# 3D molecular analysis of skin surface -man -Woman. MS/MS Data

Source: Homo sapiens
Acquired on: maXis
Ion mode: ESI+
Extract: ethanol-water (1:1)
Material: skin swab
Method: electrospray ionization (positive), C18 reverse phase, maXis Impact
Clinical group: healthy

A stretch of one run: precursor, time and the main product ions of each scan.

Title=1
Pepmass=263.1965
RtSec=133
m/e | rel_int
:-: | :-:
261.159 | 19
261.122 | 24
246.788 | 9
246.087 | 40
245.153 | 20
245.091 | 100
244.720 | 17
223.010 | 25
217.103 | 21
206.076 | 12
203.092 | 35
191.019 | 18
175.084 | 12
169.024 | 18
166.082 | 16
159.057 | 13
144.995 | 10
138.989 | 18
131.002 | 10
120.080 | 4
109.895 | 13
91.887 | 5
91.057 | 18
//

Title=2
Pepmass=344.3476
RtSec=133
m/e | rel_int
:-: | :-:
328.208 | 9
327.201 | 33
325.100 | 7
321.740 | 4
313.033 | 6
283.169 | 7
283.125 | 11
265.171 | 6
243.054 | 8
225.053 | 10
221.135 | 10
215.120 | 6
209.173 | 7
188.093 | 7
185.079 | 100
184.957 | 6
177.111 | 19
168.058 | 8
154.062 | 19
153.056 | 6
139.036 | 7
137.058 | 5
133.083 | 7
129.057 | 10
126.878 | 6
125.060 | 6
123.039 | 9
116.071 | 7
99.044 | 8
//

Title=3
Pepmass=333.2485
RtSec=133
m/e | rel_int
:-: | :-:
315.121 | 24
303.121 | 27
298.170 | 34
295.893 | 18
294.030 | 18
285.074 | 27
271.115 | 31
269.071 | 11
266.018 | 34
259.066 | 29
258.954 | 20
257.049 | 37
244.101 | 18
243.011 | 20
237.051 | 28
226.971 | 27
223.099 | 23
213.053 | 26
211.163 | 9
209.907 | 24
201.123 | 24
185.073 | 23
176.068 | 39
169.104 | 24
167.071 | 74
163.037 | 27
151.033 | 36
150.032 | 30
146.991 | 24
137.060 | 100
135.002 | 21
124.985 | 7
123.048 | 28
//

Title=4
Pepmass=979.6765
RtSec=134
m/e | rel_int
:-: | :-:
977.238 | 12
976.647 | 34
976.343 | 22
968.802 | 39
959.738 | 20
922.108 | 14
921.806 | 30
885.125 | 24
881.033 | 18
857.641 | 16
835.007 | 16
802.096 | 27
751.079 | 19
711.111 | 12
666.794 | 15
634.052 | 20
631.145 | 24
619.892 | 13
592.966 | 22
505.151 | 24
504.343 | 11
503.136 | 13
502.504 | 7
502.152 | 62
501.607 | 23
501.163 | 100
500.917 | 14
497.418 | 24
496.203 | 27
492.879 | 15
472.291 | 17
448.983 | 19
373.912 | 15
343.124 | 25
223.060 | 14
215.126 | 43
//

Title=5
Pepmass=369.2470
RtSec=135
m/e | rel_int
:-: | :-:
367.166 | 41
343.213 | 52
334.135 | 49
333.135 | 51
324.178 | 41
312.090 | 37
290.871 | 18
283.148 | 64
269.096 | 41
240.856 | 7
239.114 | 40
233.012 | 7
219.956 | 49
196.132 | 48
187.130 | 74
185.079 | 63
177.053 | 62
171.102 | 81
170.000 | 56
167.066 | 100
158.924 | 49
137.060 | 64
130.049 | 56
113.118 | 56
102.075 | 69
//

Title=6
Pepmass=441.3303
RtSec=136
m/e | rel_int
:-: | :-:
422.198 | 63
421.058 | 37
407.040 | 57
403.060 | 85
402.980 | 20
396.955 | 50
395.030 | 100
391.140 | 83
390.102 | 43
389.992 | 50
383.137 | 31
381.305 | 87
380.183 | 69
370.196 | 69
364.141 | 70
352.028 | 35
351.196 | 69
350.014 | 72
348.189 | 69
298.681 | 83
258.083 | 67
255.068 | 74
251.060 | 52
225.101 | 61
215.102 | 11
167.071 | 85
//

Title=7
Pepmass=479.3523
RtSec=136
m/e | rel_int
:-: | :-:
437.017 | 28
405.032 | 31
387.230 | 37
347.135 | 28
329.116 | 34
318.119 | 34
316.106 | 39
311.113 | 39
299.114 | 28
281.098 | 100
280.053 | 31
264.096 | 30
263.094 | 40
251.092 | 32
235.088 | 49
228.087 | 39
227.090 | 56
223.093 | 38
220.071 | 38
209.080 | 98
207.105 | 37
197.081 | 64
196.066 | 31
194.058 | 73
191.065 | 34
186.092 | 45
185.075 | 57
182.053 | 43
178.063 | 53
167.066 | 35
164.065 | 27
159.087 | 33
146.022 | 44
125.065 | 36
115.082 | 30
108.055 | 31
//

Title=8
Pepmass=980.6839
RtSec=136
m/e | rel_int
:-: | :-:
894.266 | 27
831.640 | 21
817.162 | 13
814.213 | 18
806.300 | 15
780.156 | 8
759.112 | 22
654.121 | 23
650.832 | 16
645.680 | 13
635.120 | 19
619.109 | 16
602.262 | 16
561.110 | 10
558.939 | 23
548.469 | 15
517.499 | 17
509.990 | 22
503.155 | 20
502.161 | 20
501.220 | 25
501.204 | 22
501.159 | 100
493.547 | 12
490.193 | 16
468.131 | 19
436.888 | 18
401.041 | 13
387.461 | 11
385.083 | 21
364.149 | 13
348.037 | 9
311.081 | 25
301.138 | 19
256.800 | 20
253.127 | 25
//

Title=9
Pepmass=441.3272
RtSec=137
m/e | rel_int
:-: | :-:
439.216 | 25
437.825 | 56
411.118 | 33
403.188 | 9
383.087 | 61
370.051 | 58
352.988 | 50
327.198 | 72
313.825 | 33
307.132 | 52
304.834 | 30
303.044 | 59
291.085 | 37
291.058 | 69
285.171 | 55
274.074 | 70
241.032 | 59
224.972 | 66
215.082 | 61
203.056 | 100
194.050 | 55
139.050 | 70
126.968 | 53
//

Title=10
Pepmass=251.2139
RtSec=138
m/e | rel_int
:-: | :-:
249.186 | 69
249.157 | 57
243.901 | 31
235.910 | 15
232.077 | 50
229.960 | 46
229.764 | 46
227.021 | 18
225.065 | 29
221.011 | 60
217.107 | 82
215.120 | 59
212.104 | 47
211.997 | 57
209.936 | 49
207.057 | 71
198.127 | 46
193.092 | 100
191.074 | 60
190.900 | 59
176.015 | 85
173.078 | 56
167.066 | 54
158.994 | 47
156.052 | 74
151.000 | 47
//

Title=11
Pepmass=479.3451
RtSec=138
m/e | rel_int
:-: | :-:
463.677 | 53
341.140 | 38
317.211 | 45
317.119 | 70
314.068 | 57
312.118 | 41
312.065 | 38
311.116 | 43
299.149 | 55
299.114 | 62
283.155 | 47
282.105 | 40
281.103 | 100
277.345 | 47
277.094 | 45
263.090 | 86
252.097 | 52
251.083 | 81
237.088 | 45
228.105 | 37
227.089 | 86
225.077 | 49
221.075 | 59
211.091 | 44
209.078 | 90
197.078 | 67
194.059 | 40
189.186 | 43
185.081 | 53
183.067 | 60
180.917 | 44
178.059 | 39
167.070 | 80
163.057 | 43
153.034 | 41
115.035 | 41
//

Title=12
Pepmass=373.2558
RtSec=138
m/e | rel_int
:-: | :-:
371.725 | 91
371.173 | 83
366.153 | 78
350.823 | 80
340.028 | 76
335.114 | 52
329.094 | 98
326.910 | 44
326.062 | 87
325.821 | 30
309.123 | 31
306.902 | 91
300.045 | 26
293.170 | 94
267.148 | 74
263.850 | 67
261.058 | 78
256.121 | 11
223.206 | 26
205.049 | 83
204.101 | 94
196.994 | 82
195.133 | 72
191.063 | 100
183.075 | 78
160.035 | 17
153.157 | 24
115.095 | 72
107.079 | 76
//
